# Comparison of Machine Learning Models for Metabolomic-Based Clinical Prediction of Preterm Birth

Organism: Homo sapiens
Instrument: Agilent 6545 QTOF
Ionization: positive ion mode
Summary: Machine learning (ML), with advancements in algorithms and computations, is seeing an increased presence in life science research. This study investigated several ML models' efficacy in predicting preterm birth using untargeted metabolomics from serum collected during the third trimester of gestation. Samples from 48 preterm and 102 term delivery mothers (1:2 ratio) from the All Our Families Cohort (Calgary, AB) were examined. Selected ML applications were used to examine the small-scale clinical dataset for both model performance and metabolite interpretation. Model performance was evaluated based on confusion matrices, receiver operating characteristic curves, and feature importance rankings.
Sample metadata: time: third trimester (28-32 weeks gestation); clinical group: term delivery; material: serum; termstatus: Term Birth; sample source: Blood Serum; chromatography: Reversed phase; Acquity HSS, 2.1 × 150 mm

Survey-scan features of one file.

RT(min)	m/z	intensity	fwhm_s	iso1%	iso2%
2.92	247.105	4.7e2	3	-	-
2.93	97.969	3.7e2	6	-	-
2.93	102.091	1.8e3	4	-	-
2.94	290.159	4.9e2	3	-	-
2.94	243.083	1.6e3	5	-	-
2.94	194.079	7.6e2	4	-	-
2.94	87.027	4.3e2	2	-	-
2.95	219.054	1.2e3	4	-	-
2.95	107.541	8.4e2	3	-	-
2.95	209.078	8.3e2	5	-	-
2.95	133.051	3.9e2	2	-	-
2.96	279.075	1.7e3	3	-	-
2.96	117.039	1.5e3	4	-	-
2.96	126.091	4.7e2	5	-	-
2.96	70.513	3.3e2	8	-	-
2.97	164.068	1.2e3	4	-	-
2.97	181.047	1.2e3	4	-	-
2.97	259.115	3.9e2	5	-	-
2.98	125.107	2.0e3	4	-	-
2.98	178.123	5.5e2	29	-	-
2.98	155.068	5.2e2	10	-	-
2.98	116.070	1.4e3	4	-	-
2.98	273.094	1.1e3	4	-	-
2.99	108.080	5.3e2	6	-	-
2.99	176.068	6.0e2	3	-	-
2.99	242.100	4.6e2	4	-	-
2.99	395.178	4.0e2	4	-	-
3.00	102.970	1.8e3	193	-	-
3.00	337.172	3.4e2	2	-	-
3.00	437.311	8.6e2	4	-	-
3.00	122.096	3.9e2	15	-	-
3.01	231.084	1.0e3	4	-	-
3.01	180.063	1.0e3	8	-	-
3.01	305.119	4.7e2	6	-	-
3.02	289.125	5.8e2	7	-	-
3.02	249.159	5.1e2	5	-	-
3.02	121.521	4.7e2	3	-	-
3.03	207.024	4.3e2	2	-	-
3.04	226.105	1.5e3	5	-	-
3.04	309.141	3.3e2	4	-	-
3.05	173.078	1.1e3	4	-	-
3.05	146.118	4.0e2	3	-	-
3.05	91.006	4.0e2	8	-	-
3.05	94.504	3.4e2	5	-	-
3.05	56.964	3.3e2	6	-	-
3.05	269.118	4.9e2	4	-	-
3.05	254.099	4.4e2	5	-	-
3.07	167.067	1.2e3	4	-	-
3.07	192.063	8.1e2	4	-	-
3.07	287.109	4.5e2	9	-	-
3.07	257.099	1.7e3	6	-	-
3.07	176.073	1.6e3	5	-	-
3.07	238.107	9.1e2	4	-	-
3.07	130.527	6.0e2	4	-	-
3.08	257.149	8.4e2	4	-	-
3.08	170.081	7.7e2	4	-	-
3.08	271.041	4.8e2	2	-	-
3.08	229.068	1.9e3	3	-	-
3.08	279.131	7.2e2	6	-	-
3.08	215.089	7.1e2	5	-	-
3.08	88.509	6.7e2	26	-	-
3.08	151.040	4.6e2	2	-	-
3.08	134.118	4.0e2	7	-	-
3.08	213.110	3.7e2	6	-	-
3.09	376.231	5.2e2	3	-	-
3.09	63.003	4.3e2	24	-	-
3.09	214.917	3.3e2	5	-	-
3.09	190.047	7.9e2	3	-	-
3.09	112.990	3.3e2	4	-	-
3.10	239.089	7.6e2	4	-	-
3.10	169.097	5.7e2	4	-	-
3.10	144.102	5.5e2	4	-	-
3.11	130.966	1.3e3	249	-	-
3.11	943.988	3.5e2	24	-	-
3.12	259.115	5.8e2	4	-	-
3.12	110.059	4.5e2	6	-	-
3.13	155.066	4.6e2	5	-	-
3.13	244.190	3.8e2	2	-	-
3.13	89.940	3.6e2	27	-	-
3.13	142.976	4.0e2	18	-	-
3.14	263.080	9.2e2	3	-	-
3.14	129.554	6.1e2	3	-	-
3.15	199.058	8.7e2	4	-	-
3.15	94.504	3.5e2	3	-	-
3.15	133.051	3.7e2	3	-	-
3.15	70.512	3.3e2	5	-	-
3.16	87.028	8.3e2	4	-	-
3.16	224.127	4.6e2	7	-	-
3.16	263.136	3.9e2	2	-	-
3.16	112.990	3.4e2	3	-	-
3.16	282.131	3.3e2	4	-	-
3.17	183.064	1.9e3	7	-	-
3.17	107.541	1.6e3	4	-	-
3.17	224.089	1.2e3	5	-	-
3.17	332.206	5.3e2	3	-	-
3.17	225.123	4.9e2	2	-	-
3.17	97.065	3.7e2	3	-	-
3.18	242.100	7.2e2	5	-	-
3.19	213.073	2.1e3	3	-	-
3.19	149.058	3.7e2	2	-	-
3.19	152.107	3.3e2	2	-	-
3.19	320.165	3.8e2	6	-	-
3.19	225.073	3.7e2	13	-	-
3.19	277.124	3.5e2	8	-	-
3.20	193.084	9.0e2	4	-	-
3.20	176.128	4.7e2	4	-	-
3.21	146.118	8.7e2	3	-	-
3.21	100.112	6.5e2	9	-	-
3.23	266.099	4.0e2	3	-	-
3.23	168.101	3.4e2	7	-	-
3.23	380.253	5.1e2	5	-	-
3.24	283.165	7.3e2	12	-	-
3.24	165.052	6.8e2	3	-	-
3.24	91.006	3.4e2	18	-	-
3.25	143.070	9.7e2	4	-	-
3.25	214.143	4.8e2	3	-	-
3.25	354.155	4.4e2	2	-	-
3.25	90.976	4.3e2	48	-	-
3.25	115.076	3.6e2	4	-	-
3.25	183.099	3.5e2	7	-	-
3.26	249.064	3.9e2	3	-	-
3.26	102.033	3.6e2	2	-	-
3.26	276.143	1.2e3	4	-	-
3.26	491.656	8.9e2	4	40	-
3.26	237.084	8.8e2	3	-	-
3.26	175.034	5.5e2	5	-	-
3.26	335.157	4.3e2	9	-	-
3.26	472.682	4.0e2	2	-	-
3.27	140.143	2.2e3	4	-	-
3.27	165.112	6.9e2	3	-	-
3.28	404.214	2.2e3	3	20	-
3.28	140.107	2.1e3	3	-	-
3.28	196.094	5.4e2	22	-	-
3.28	221.091	5.3e2	4	-	-
3.28	966.337	3.6e2	2	-	-
3.28	245.098	3.3e2	2	-	-
3.28	185.114	1.4e3	3	-	-
3.28	220.145	7.7e2	4	-	-
3.28	111.080	4.4e2	15	-	-
3.28	113.541	4.3e2	2	-	-
3.29	189.075	5.5e2	7	-	-
3.29	309.180	5.3e2	6	-	-
3.30	243.120	6.6e2	8	-	-
3.30	164.068	5.0e2	9	-	-
3.30	61.508	8.2e2	34	-	-
3.31	250.105	1.6e3	4	-	-
3.31	184.132	5.4e2	4	-	-
3.31	209.079	2.1e3	5	-	-
3.31	194.079	8.9e2	4	-	-
3.31	191.093	8.4e2	4	-	-
3.31	187.077	4.5e2	3	-	-
3.32	238.068	3.4e2	2	-	-
3.33	152.107	4.7e2	2	-	-
3.33	90.028	3.5e2	33	-	-
3.33	105.935	3.5e2	40	-	-
3.33	197.129	4.0e2	3	-	-
3.34	195.074	1.7e3	3	-	-
3.34	219.110	4.3e2	2	-	-
3.34	205.094	3.7e2	1	-	-
3.34	100.998	3.4e2	21	-	-
3.34	192.099	5.5e2	4	-	-
3.34	302.128	4.1e2	8	-	-
3.35	225.073	1.6e3	6	-	-
3.35	173.018	1.2e3	3	-	-
3.35	582.297	1.1e3	3	-	-
3.35	306.150	1.1e3	12	-	-
3.35	180.101	5.3e2	4	-	-
3.35	111.044	4.5e2	3	-	-
3.35	110.011	4.3e2	5	-	-
3.35	115.075	3.9e2	3	-	-
3.35	542.294	1.9e3	2	23	-
3.35	323.157	1.7e3	3	-	-
3.35	182.079	9.6e2	4	-	-
3.35	104.518	5.8e2	3	-	-
3.35	201.044	5.7e2	4	-	-
3.35	293.090	5.1e2	3	-	-
3.35	103.528	3.8e2	3	-	-
3.35	89.530	3.4e2	2	-	-
3.36	167.997	1.7e3	3	-	-
3.36	367.149	1.2e3	6	-	-
3.36	167.067	9.0e2	3	-	-
3.36	121.539	7.6e2	3	-	-
3.36	173.065	6.5e2	2	-	-
3.36	289.125	5.9e2	5	-	-
3.36	205.044	5.9e2	2	-	-
3.36	228.123	5.4e2	4	-	-
3.36	57.069	4.5e2	2	-	-
3.36	264.038	3.4e2	3	-	-
3.36	432.209	1.4e3	4	-	-
3.36	367.183	1.4e3	5	-	-
3.36	145.086	1.1e3	3	-	-
3.36	109.064	9.0e2	2	-	-
3.36	363.132	7.2e2	2	-	-
3.36	124.042	6.9e2	3	-	-
3.36	351.151	6.6e2	5	-	-
3.36	105.015	5.8e2	3	-	-
3.36	245.098	5.4e2	6	-	-
3.36	133.047	5.0e2	3	-	-
3.36	222.112	4.8e2	9	-	-
3.36	464.234	4.1e2	3	-	-
3.36	324.141	3.8e2	2	-	-
3.36	275.082	3.7e2	2	-	-
3.37	277.115	1.2e3	5	-	-
3.37	171.099	8.9e2	4	-	-
3.37	334.173	8.3e2	3	-	-
3.37	269.030	4.5e2	3	-	-
3.37	521.333	4.9e2	3	-	-
3.38	485.357	2.0e3	4	26	-
3.38	184.097	1.5e3	3	-	-
3.38	425.188	1.1e3	2	-	-
3.38	202.108	8.9e2	3	-	-
3.38	163.034	8.1e2	3	-	-
3.38	334.139	5.9e2	3	-	-
3.38	395.177	5.1e2	9	-	-
3.38	437.311	4.3e2	3	-	-
3.38	56.964	3.8e2	8	-	-
3.39	215.089	1.8e3	3	-	-
3.39	170.081	6.5e2	3	-	-
3.39	211.144	5.7e2	4	-	-
3.39	265.114	4.3e2	5	-	-
3.39	194.118	4.3e2	8	-	-
3.39	90.976	3.8e2	5	-	-
3.40	223.108	1.5e3	4	-	-
3.40	321.141	1.1e3	3	-	-
3.40	299.159	6.1e2	4	-	-
3.40	120.080	5.3e2	4	-	-
3.40	202.047	4.2e2	3	-	-
3.40	260.149	6.4e2	5	-	-
3.40	316.162	4.3e2	5	-	-
3.40	289.151	3.7e2	2	-	-
3.41	128.951	9.8e2	254	-	-
3.41	287.109	8.9e2	4	-	-
3.41	267.169	7.1e2	4	-	-
3.41	156.102	4.1e2	5	-	-
3.41	233.089	3.9e2	2	-	-
3.41	239.148	1.1e3	3	-	-
3.41	307.162	5.2e2	5	-	-
3.41	139.051	4.4e2	3	-	-
3.41	63.003	4.1e2	11	-	-
3.42	223.144	9.2e2	4	-	-
3.42	107.541	6.2e2	3	-	-
3.42	89.060	4.5e2	4	-	-
3.42	323.100	3.9e2	2	-	-
3.43	219.054	1.1e3	3	-	-
3.43	73.065	5.8e2	3	-	-
3.43	126.091	5.0e2	2	-	-
3.43	87.028	5.0e2	3	-	-
3.43	119.960	4.3e2	60	-	-
3.43	320.165	3.9e2	4	-	-
3.44	173.018	2.1e3	3	-	-
3.44	144.102	9.1e2	4	-	-
3.44	205.044	6.1e2	4	-	-
3.44	185.012	4.9e2	3	-	-
3.44	102.091	4.3e2	3	-	-
3.44	285.149	3.7e2	2	-	-
3.44	111.044	1.6e3	3	-	-
3.44	167.001	1.2e3	3	-	-
3.44	569.291	9.0e2	3	-	-
3.44	104.518	8.8e2	3	-	-
3.44	548.379	4.5e2	9	-	-
3.45	241.155	9.0e2	3	-	-
3.45	180.064	5.0e2	6	-	-
3.45	117.102	1.4e3	3	-	-
3.45	441.331	1.3e3	3	27	-
3.45	693.365	5.8e2	3	-	-
3.45	346.173	5.3e2	4	-	-
3.46	257.099	2.1e3	7	-	-
3.46	542.293	1.8e3	2	29	-
3.46	379.183	1.2e3	3	-	-
3.46	203.054	1.1e3	4	-	-
3.46	409.187	9.3e2	2	-	-
3.46	250.105	5.7e2	4	-	-
3.46	276.119	4.4e2	3	-	-
3.46	300.142	3.8e2	2	-	-
3.47	478.251	1.8e3	3	21	-
3.47	394.233	1.5e3	11	25	-
3.47	130.065	1.5e3	3	-	-
3.47	249.061	1.4e3	4	-	-
3.47	302.147	1.3e3	2	-	-
3.47	275.109	1.3e3	4	-	-
3.47	143.072	1.2e3	3	-	-
3.47	289.049	7.0e2	3	-	-
3.47	142.065	5.9e2	4	-	-
3.47	267.133	4.4e2	5	-	-
3.47	115.054	4.0e2	3	-	-
3.47	335.090	3.7e2	3	-	-
3.47	635.324	3.5e2	1	-	-
3.47	506.246	1.8e3	3	24	-
3.47	270.095	1.0e3	4	-	-
3.47	117.057	7.2e2	3	-	-
3.47	160.076	6.9e2	3	-	-
3.47	323.157	4.8e2	4	-	-
3.47	446.240	3.7e2	2	-	-
3.47	306.038	3.2e2	3	-	-
3.48	431.225	1.2e3	2	-	-
3.48	142.539	5.4e2	3	-	-
3.48	91.054	5.0e2	3	-	-
3.49	301.125	2.0e3	5	-	-
3.49	515.283	1.0e3	2	-	-
3.49	256.115	5.7e2	6	-	-
3.49	90.028	3.4e2	7	-	-
3.49	309.180	3.4e2	2	-	-
3.49	238.106	7.4e2	12	-	-
3.49	217.067	6.6e2	4	-	-
3.49	235.105	6.2e2	3	-	-
3.50	464.235	5.2e2	5	-	-
3.50	200.090	8.1e2	4	-	-
3.50	237.109	7.1e2	4	-	-
3.50	197.128	5.5e2	10	-	-
3.50	208.098	4.1e2	3	-	-
3.51	299.111	5.4e2	6	-	-
3.51	297.093	5.4e2	4	-	-
3.51	289.125	1.3e3	4	-	-
3.51	321.150	5.2e2	8	-	-
3.51	90.976	3.7e2	4	-	-
3.52	172.052	1.1e3	3	-	-
3.52	269.098	8.4e2	5	-	-
3.52	259.114	3.9e2	8	-	-
3.52	185.114	1.9e3	3	-	-
3.52	321.097	3.9e2	2	-	-
3.53	193.084	1.8e3	5	-	-
3.53	236.128	1.6e3	3	-	-
3.53	281.112	8.7e2	3	-	-
3.53	240.122	6.0e2	5	-	-
3.53	446.241	4.1e2	4	-	-
3.53	295.115	4.0e2	3	-	-
3.53	173.107	3.6e2	2	-	-
3.53	111.968	3.5e2	4	-	-
3.54	943.988	3.3e2	7	-	-
3.54	102.091	8.7e2	4	-	-
3.54	189.123	7.6e2	3	-	-
3.54	177.050	5.1e2	4	-	-
3.54	397.305	4.6e2	3	-	-
3.54	208.095	3.3e2	2	-	-
3.55	115.075	6.1e2	5	-	-
3.55	253.154	5.4e2	4	-	-
3.55	255.083	3.5e2	4	-	-
3.55	445.241	1.8e3	4	-	-
3.55	253.072	3.2e2	2	-	-
3.55	286.125	3.2e2	2	-	-
3.56	506.245	2.2e3	3	25	-
3.56	404.214	2.2e3	6	18	-
3.56	271.115	1.6e3	5	-	-
3.56	337.172	8.4e2	4	-	-
3.56	167.067	7.9e2	4	-	-
3.56	138.091	5.3e2	4	-	-
3.56	291.132	4.5e2	6	-	-
3.56	693.366	4.4e2	4	-	-
3.56	320.165	4.0e2	9	-	-
3.56	575.303	3.8e2	3	-	-
3.56	283.165	3.5e2	4	-	-
3.57	144.174	1.1e3	5	-	-
3.57	96.520	8.5e2	3	-	-
3.57	106.027	7.9e2	4	-	-
3.57	325.124	4.4e2	3	-	-
3.57	127.039	3.8e2	4	-	-
3.57	131.036	1.9e3	4	-	-
3.57	126.039	1.1e3	3	-	-
3.57	193.045	7.6e2	4	-	-
3.57	189.014	4.5e2	4	-	-
3.57	243.022	3.3e2	3	-	-
3.58	226.015	1.7e3	3	-	-
3.58	261.064	1.6e3	3	-	-
3.58	299.079	1.6e3	2	-	-
3.58	479.123	5.8e2	2	-	-
3.58	379.132	5.7e2	2	-	-
3.58	237.004	4.9e2	4	-	-
3.58	335.157	4.4e2	7	-	-
3.58	321.062	4.0e2	2	-	-
3.58	187.028	1.8e3	4	-	-
3.58	187.096	1.4e3	4	-	-
3.58	582.297	9.2e2	2	-	-
3.58	448.240	8.9e2	4	-	-
3.58	215.022	6.3e2	3	-	-
3.58	273.157	4.6e2	2	-	-
3.59	545.293	1.7e3	5	29	-
3.59	126.091	1.7e3	3	-	-
3.59	410.227	1.0e3	6	-	-
3.59	195.149	5.3e2	2	-	-
3.59	210.044	4.2e2	2	-	-
3.59	56.049	3.6e2	3	-	-
3.59	224.592	3.6e2	5	-	-
3.60	617.313	8.7e2	6	35	-
3.60	103.590	6.9e2	3	-	-
3.60	184.169	1.4e3	3	-	-
3.60	543.283	1.1e3	5	24	-
3.60	182.081	1.0e3	5	-	-
3.60	168.100	8.6e2	4	-	-
3.60	148.112	5.0e2	4	-	-
3.60	91.006	3.5e2	9	-	-
3.61	418.229	2.2e3	5	18	-
3.61	199.058	9.9e2	3	-	-
3.61	200.128	8.1e2	4	-	-
3.61	165.138	6.4e2	3	-	-
3.61	128.106	5.3e2	3	-	-
3.61	185.079	3.6e2	6	-	-
3.61	63.003	3.5e2	5	-	-
3.61	225.073	2.0e3	4	-	-
3.61	158.118	1.1e3	3	-	-
3.61	243.120	8.7e2	4	-	-
